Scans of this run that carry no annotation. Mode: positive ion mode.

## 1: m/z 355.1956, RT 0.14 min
66.0424 | 567
73.0468 | 1398
89.0596 | 1705
91.0566 | 9999
114.0727 | 1172
133.0859 | 1487
138.0739 | 566
183.9246 | 638
195.8633 | 593
258.0365 | 590
268.9772 | 2800
285.0084 | 9379
303.0176 | 4040
305.1819 | 598
324.2947 | 567

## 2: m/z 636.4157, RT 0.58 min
80.9471 | 5039
82.9442 | 1937
90.9762 | 551
138.9062 | 563
140.9028 | 815
196.8640 | 2790
198.8610 | 5410
200.8581 | 1665
206.8926 | 6733
208.8896 | 6420
210.8864 | 762
216.9212 | 4533
218.9183 | 1942
254.8221 | 2644
256.8192 | 9999
258.8159 | 4782
264.8512 | 2341
266.8478 | 4960
268.8442 | 1060
314.7774 | 548
316.7737 | 666
324.8049 | 681

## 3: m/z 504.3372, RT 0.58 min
80.9472 | 2661
82.9443 | 1291
96.9210 | 9999
98.9185 | 1297
154.8792 | 877
164.9191 | 1355
196.8639 | 1170
198.8602 | 858
200.8582 | 567
212.8378 | 810
214.8333 | 590
222.8784 | 655
224.8752 | 750
256.8178 | 548
270.7954 | 725
272.7934 | 1005
328.8391 | 735

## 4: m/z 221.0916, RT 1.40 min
130.0643 | 408
158.0592 | 895
165.0538 | 1244
175.0856 | 9999
179.1055 | 923
204.0641 | 447
221.0925 | 6069

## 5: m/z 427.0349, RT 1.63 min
241.1173 | 334
244.0799 | 359
253.1166 | 284
269.1116 | 7070
271.1271 | 2820
285.1067 | 500
299.1216 | 1124
300.1294 | 618
427.0334 | 9999

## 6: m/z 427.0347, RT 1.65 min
241.1168 | 332
244.0801 | 359
269.1119 | 6928
271.1275 | 2746
283.1272 | 307
285.1065 | 541
299.1224 | 1116
300.1299 | 519
427.0339 | 9999

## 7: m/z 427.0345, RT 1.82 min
241.1166 | 312
244.0800 | 341
269.1117 | 6957
271.1272 | 2759
283.1276 | 296
285.1063 | 523
299.1222 | 1046
300.1299 | 532
427.0336 | 9999

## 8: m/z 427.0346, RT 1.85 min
213.0861 | 305
241.1167 | 363
244.0800 | 434
269.1118 | 6904
271.1274 | 2614
285.1068 | 544
299.1220 | 1173
300.1298 | 546
427.0338 | 9999

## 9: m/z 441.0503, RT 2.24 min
226.0701 | 313
258.0958 | 438
271.0914 | 397
283.1273 | 7802
285.1429 | 3520
297.1428 | 412
299.1220 | 712
313.1378 | 1361
314.1451 | 521
441.0493 | 9999

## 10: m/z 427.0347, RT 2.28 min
241.1166 | 314
244.0803 | 454
257.0748 | 295
269.1116 | 6889
271.1271 | 2717
283.1276 | 279
285.1064 | 584
299.1217 | 1237
300.1299 | 508
427.0335 | 9999

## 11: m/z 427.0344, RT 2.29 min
212.0540 | 296
241.1169 | 336
244.0803 | 475
257.0756 | 303
269.1119 | 6938
271.1275 | 2771
285.1067 | 536
299.1223 | 1371
300.1299 | 606
427.0340 | 9999

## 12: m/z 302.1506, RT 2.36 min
86.0955 | 109
130.0843 | 52
131.0269 | 52
138.0544 | 60
156.1114 | 69
172.1071 | 65
188.1055 | 68
224.0892 | 60
228.1205 | 67
242.1359 | 96
256.0583 | 51
256.0949 | 112
258.1202 | 80
266.0996 | 88
274.0715 | 53
274.1010 | 136
284.0526 | 74
284.0881 | 61
284.1086 | 78
285.1197 | 59
285.1883 | 69
302.1463 | 9999

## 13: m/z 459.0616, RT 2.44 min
72.0564 | 1238
89.0591 | 478
133.0852 | 404
198.9606 | 9999
201.0860 | 4001
213.0861 | 423
229.0809 | 638
231.0965 | 1030
260.0992 | 4404
261.1069 | 9784
275.1224 | 443
331.1485 | 898
387.0033 | 436
427.0341 | 756
459.0586 | 644

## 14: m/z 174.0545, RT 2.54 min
146.0592 | 4582
174.0546 | 9999

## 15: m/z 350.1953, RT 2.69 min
203.1016 | 123
244.0955 | 55
286.1045 | 76
290.0974 | 72
304.1175 | 172
305.1531 | 53
314.1021 | 71
318.0927 | 85
318.1346 | 84
322.1261 | 69
332.0748 | 65
332.1143 | 351
332.1581 | 204
332.1874 | 175
333.1044 | 51
333.1430 | 167
350.1938 | 9999

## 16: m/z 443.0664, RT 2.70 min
72.0564 | 596
185.0912 | 3330
198.9605 | 5668
244.1042 | 3371
245.1119 | 9999
259.1275 | 466
315.1534 | 829
443.0635 | 906

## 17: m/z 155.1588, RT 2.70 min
91.0536 | 1661
92.0599 | 2741
121.0974 | 7704
155.1584 | 9999

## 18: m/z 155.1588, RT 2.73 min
91.0536 | 1715
92.0599 | 2759
121.0974 | 7436
155.1583 | 9999

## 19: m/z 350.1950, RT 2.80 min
261.1233 | 963
277.1168 | 782
287.0991 | 603
289.1194 | 669
291.0953 | 593
291.1316 | 1238
291.2044 | 583
301.1168 | 823
305.1102 | 1987
305.1460 | 1148
306.1319 | 635
307.1627 | 1149
315.0930 | 543
315.1305 | 759
316.1187 | 555
319.0904 | 863
319.1266 | 3757
333.1046 | 3120
333.1416 | 7021
333.1791 | 662
334.1262 | 990
350.1921 | 9999

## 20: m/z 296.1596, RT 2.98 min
158.1168 | 71
162.1019 | 141
278.1009 | 105
278.1348 | 75
279.1345 | 57
296.1590 | 9999

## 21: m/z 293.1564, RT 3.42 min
171.1200 | 8881
172.1233 | 690
275.1460 | 506
293.1561 | 9999

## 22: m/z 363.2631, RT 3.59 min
332.1088 | 54
346.1263 | 64
363.2622 | 9999

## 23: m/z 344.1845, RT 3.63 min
87.0435 | 91
148.1114 | 2212
149.1146 | 171
158.0719 | 1466
159.0799 | 651
160.0877 | 261
200.9724 | 354
204.0772 | 871
205.0809 | 122
216.9675 | 204
238.9880 | 366
266.9828 | 106
284.9932 | 1929
285.9967 | 246
344.1843 | 9999

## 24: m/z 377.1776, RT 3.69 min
317.1071 | 58
317.1455 | 108
327.1294 | 60
331.1218 | 75
331.1602 | 57
345.1043 | 58
345.1423 | 195
359.1187 | 117
359.1568 | 231
359.1957 | 57
377.1723 | 9999

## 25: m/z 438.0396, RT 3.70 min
152.0698 | 1758
186.0753 | 984
191.1061 | 946
192.1019 | 1181
211.0838 | 1744
213.9353 | 971
218.1174 | 966
224.0915 | 997
238.1059 | 4341
246.1124 | 1022
248.1279 | 1203
252.1221 | 5658
264.1218 | 922
265.1299 | 1575
266.1375 | 9999
293.1256 | 1323
296.1112 | 3291
304.1728 | 1173
310.1269 | 1886
311.1347 | 7438
438.0419 | 4168

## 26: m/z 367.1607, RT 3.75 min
291.1682 | 433
317.1165 | 478
322.1381 | 9999
335.1227 | 843
335.1603 | 746
349.1385 | 1955
349.1749 | 573
367.1561 | 5146

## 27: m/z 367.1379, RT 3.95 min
205.0847 | 957
261.1124 | 1435
275.0978 | 950
285.1104 | 1210
289.1147 | 1800
293.1515 | 1718
303.0940 | 1090
303.1267 | 1612
307.1268 | 2746
307.1649 | 1408
313.1412 | 991
317.1104 | 2611
321.1428 | 2742
331.1165 | 1569
331.1586 | 1071
335.1223 | 9999
335.1592 | 2982
339.1245 | 953
339.1581 | 1103
349.1362 | 6554
349.1756 | 3128
349.2159 | 1011

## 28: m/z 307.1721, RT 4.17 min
185.1355 | 9999
186.1388 | 818
307.1717 | 7109

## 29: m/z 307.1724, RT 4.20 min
185.1357 | 9999
186.1389 | 789
307.1719 | 7836

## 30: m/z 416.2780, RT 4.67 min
138.1270 | 494
177.1504 | 632
178.1580 | 451
190.1581 | 1922
274.2151 | 4472
275.2180 | 643
367.1284 | 433
380.2561 | 1273
398.2671 | 9999
399.1429 | 421
399.2705 | 1822

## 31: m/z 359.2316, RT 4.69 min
107.0848 | 752
122.0957 | 512
133.1004 | 1064
135.0796 | 1623
146.0957 | 382
149.0953 | 1659
160.1111 | 387
161.0952 | 1410
164.1060 | 1448
176.1057 | 1022
178.1216 | 767
188.1061 | 424
196.1320 | 1382
205.1324 | 8456
233.1278 | 490
251.1377 | 743
299.1008 | 357
312.1941 | 455
341.2186 | 619
342.2043 | 600
359.2329 | 9999

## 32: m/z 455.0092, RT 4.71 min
107.0463 | 4001
116.0551 | 4020
122.8392 | 4211
139.0750 | 5157
145.0858 | 4443
182.8421 | 4161
183.1503 | 4538
220.1339 | 9999
232.1024 | 4538
259.0987 | 4139
296.0140 | 4051
300.8422 | 7294
346.3070 | 4051
355.1027 | 4734
393.1472 | 4799
399.1571 | 4548
409.1341 | 4438
412.1416 | 5023
413.2044 | 4318
422.0555 | 7996
436.2404 | 7667
445.1747 | 4158

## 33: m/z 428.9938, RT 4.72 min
355.1574 | 7369
369.1714 | 7076
411.1444 | 9999

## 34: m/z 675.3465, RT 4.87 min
176.1060 | 2517
177.1098 | 347
206.1163 | 320
234.1112 | 300
601.3447 | 2451
602.3478 | 1144
603.3528 | 181
675.3445 | 9999

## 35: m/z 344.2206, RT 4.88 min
161.0818 | 66
189.0773 | 135
261.9358 | 83
284.1292 | 80
298.1446 | 89
298.2140 | 70
299.9496 | 76
312.0886 | 54
316.1161 | 59
316.1571 | 61
325.9658 | 369
326.1006 | 85
326.1382 | 170
326.2068 | 97
329.9569 | 51
344.2201 | 9999

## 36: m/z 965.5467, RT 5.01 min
965.5430 | 9999
965.7109 | 475

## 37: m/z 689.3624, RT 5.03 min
190.1213 | 2491
191.1251 | 252
220.1317 | 1003
221.1362 | 101
248.1263 | 2076
249.1297 | 258
307.1626 | 235
615.3595 | 1878
616.3633 | 727
689.3596 | 9999

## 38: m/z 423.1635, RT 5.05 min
153.0535 | 245
257.1153 | 338
299.1278 | 396
313.1047 | 254
317.1353 | 363
327.1192 | 258
331.1539 | 247
341.1357 | 245
345.1289 | 573
359.1483 | 287
361.1594 | 424
363.1438 | 413
373.1287 | 302
377.1612 | 572
379.1306 | 342
379.1687 | 542
387.1400 | 282
391.1381 | 769
391.1816 | 263
405.1490 | 773
405.1912 | 259
423.1576 | 9999

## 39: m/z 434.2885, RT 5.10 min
208.1314 | 195
402.2627 | 438
403.2643 | 170
434.2915 | 9999

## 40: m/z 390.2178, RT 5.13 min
62.9695 | 547
65.9085 | 450
75.9659 | 533
139.1385 | 614
157.1908 | 693
216.9795 | 929
254.0452 | 602
390.2177 | 9999

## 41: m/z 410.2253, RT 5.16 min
354.2410 | 477
392.2151 | 9999
393.2179 | 1260
410.2238 | 1279

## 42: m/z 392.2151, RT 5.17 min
143.1172 | 324
354.2408 | 275
355.2451 | 85
360.1404 | 59
361.1318 | 71
374.1590 | 55
375.1442 | 58
392.2146 | 9999

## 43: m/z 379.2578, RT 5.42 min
241.1216 | 201
245.1149 | 219
255.1005 | 235
259.0934 | 200
273.1089 | 233
273.1466 | 346
283.1323 | 260
287.1255 | 272
301.1090 | 212
301.1434 | 355
315.1587 | 417
319.1199 | 263
319.1555 | 341
333.1700 | 419
343.1534 | 266
347.1109 | 381
347.1537 | 232
360.2344 | 228
361.1293 | 358
361.1624 | 528
361.2436 | 965
379.2570 | 9999

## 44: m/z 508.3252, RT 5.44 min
110.0956 | 1113
434.3232 | 1687
472.3025 | 1239
489.3275 | 314
490.3133 | 7734
508.3278 | 9999

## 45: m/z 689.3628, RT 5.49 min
176.1060 | 4362
177.1097 | 600
206.1165 | 509
234.1113 | 474
601.3448 | 3415
602.3484 | 1465
689.3606 | 9999

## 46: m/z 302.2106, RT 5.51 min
146.0954 | 127
242.0826 | 60
242.1157 | 67
256.1378 | 56
270.1127 | 56
270.1825 | 93
284.0927 | 54
284.1268 | 71
284.1685 | 66
302.2096 | 9999

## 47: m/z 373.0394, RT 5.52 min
175.0980 | 1221
187.0984 | 419
201.1132 | 749
214.0851 | 522
229.1081 | 2812
313.1429 | 402
327.1574 | 418
355.1533 | 501
356.0121 | 9999
373.0385 | 914

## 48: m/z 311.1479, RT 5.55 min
173.0957 | 410
187.1111 | 798
191.1053 | 745
205.1212 | 2130
215.1051 | 995
219.0998 | 476
229.1217 | 522
233.1160 | 7309
237.1108 | 585
237.1269 | 415
247.1309 | 786
249.1084 | 434
251.0886 | 428
251.1055 | 453
251.1235 | 1583
261.1109 | 1372
265.1417 | 9999
266.0918 | 418
279.1195 | 809
283.1306 | 604
283.1690 | 682
293.1349 | 532

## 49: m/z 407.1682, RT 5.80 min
241.1206 | 317
269.1153 | 308
273.1092 | 282
283.1298 | 360
287.1264 | 391
301.1414 | 539
311.1252 | 345
315.1212 | 373
315.1568 | 351
319.1515 | 289
329.1355 | 616
329.1721 | 300
343.1501 | 376
345.1657 | 368
347.1462 | 651
361.1610 | 480
363.1456 | 302
363.1725 | 364
375.1414 | 715
389.1543 | 602
389.2013 | 547
407.1643 | 9999

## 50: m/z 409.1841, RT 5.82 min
201.0903 | 591
243.1023 | 648
259.1319 | 595
266.1736 | 867
285.1471 | 693
289.1430 | 620
299.1272 | 664
313.1433 | 807
331.1176 | 797
331.1535 | 952
333.1283 | 675
349.1250 | 1054
359.1484 | 887
363.1436 | 594
365.1543 | 686
373.1617 | 923
377.1143 | 1115
377.1592 | 964
391.1368 | 732
391.1812 | 1116
391.2282 | 765
409.1891 | 9999

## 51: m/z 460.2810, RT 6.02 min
89.0608 | 297
133.0873 | 273
254.2101 | 1308
392.2747 | 302
406.2928 | 5585
424.3033 | 2129
460.2786 | 9999

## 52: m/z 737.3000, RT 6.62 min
214.1578 | 4331
215.1615 | 972
216.1720 | 414
228.1741 | 448
229.1812 | 4260
230.1856 | 1028
256.2045 | 1914
342.2773 | 915
477.3440 | 1871
478.3499 | 597
547.3878 | 801
591.3752 | 1246
592.3819 | 671
609.3858 | 9999
610.3892 | 5244
737.2965 | 5371

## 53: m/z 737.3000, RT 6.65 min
214.1577 | 3379
229.1810 | 3208
256.2041 | 1578
342.2771 | 1063
477.3443 | 1628
547.3850 | 942
591.3746 | 1114
609.3852 | 9999
610.3893 | 804
737.2935 | 3672

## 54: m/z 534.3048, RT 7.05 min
205.1214 | 92
222.1476 | 245
458.2855 | 63
461.2663 | 56
516.2899 | 80
517.2892 | 54
534.3018 | 9999

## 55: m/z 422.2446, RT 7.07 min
390.2176 | 9999

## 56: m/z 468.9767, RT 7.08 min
169.0124 | 558
174.0668 | 1174
175.0745 | 470
186.0150 | 187
300.9708 | 96
306.2787 | 70
324.0612 | 57
326.9496 | 122
342.0715 | 115
468.9757 | 9999

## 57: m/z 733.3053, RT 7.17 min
214.1581 | 2578
229.1816 | 2671
256.2043 | 1584
342.2779 | 488
477.3432 | 411
587.3793 | 418
605.3920 | 9999
733.2998 | 7343

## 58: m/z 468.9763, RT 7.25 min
169.0121 | 476
174.0665 | 1118
175.0743 | 460
186.0148 | 151
300.9705 | 104
324.0624 | 63
326.9498 | 115
342.0706 | 124
468.9751 | 9999

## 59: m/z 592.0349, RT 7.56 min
96.0801 | 581
240.1137 | 452
258.1241 | 2401
260.1208 | 408
354.1365 | 707
372.1470 | 9999
374.1442 | 4311
411.9794 | 461
429.9905 | 455
454.0709 | 669
574.0240 | 581
592.0328 | 4228

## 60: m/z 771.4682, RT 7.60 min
60.0261 | 298
91.9525 | 316
95.0387 | 310
115.0212 | 352
170.1486 | 364
172.2237 | 308
345.8994 | 304
405.2708 | 508
422.3776 | 319
693.4292 | 1216
711.4430 | 3410
743.4625 | 297
752.5775 | 370
753.4165 | 668
771.4664 | 9999

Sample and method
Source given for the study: environmental samples
Acquired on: LTQ Orbitrap Elite
Run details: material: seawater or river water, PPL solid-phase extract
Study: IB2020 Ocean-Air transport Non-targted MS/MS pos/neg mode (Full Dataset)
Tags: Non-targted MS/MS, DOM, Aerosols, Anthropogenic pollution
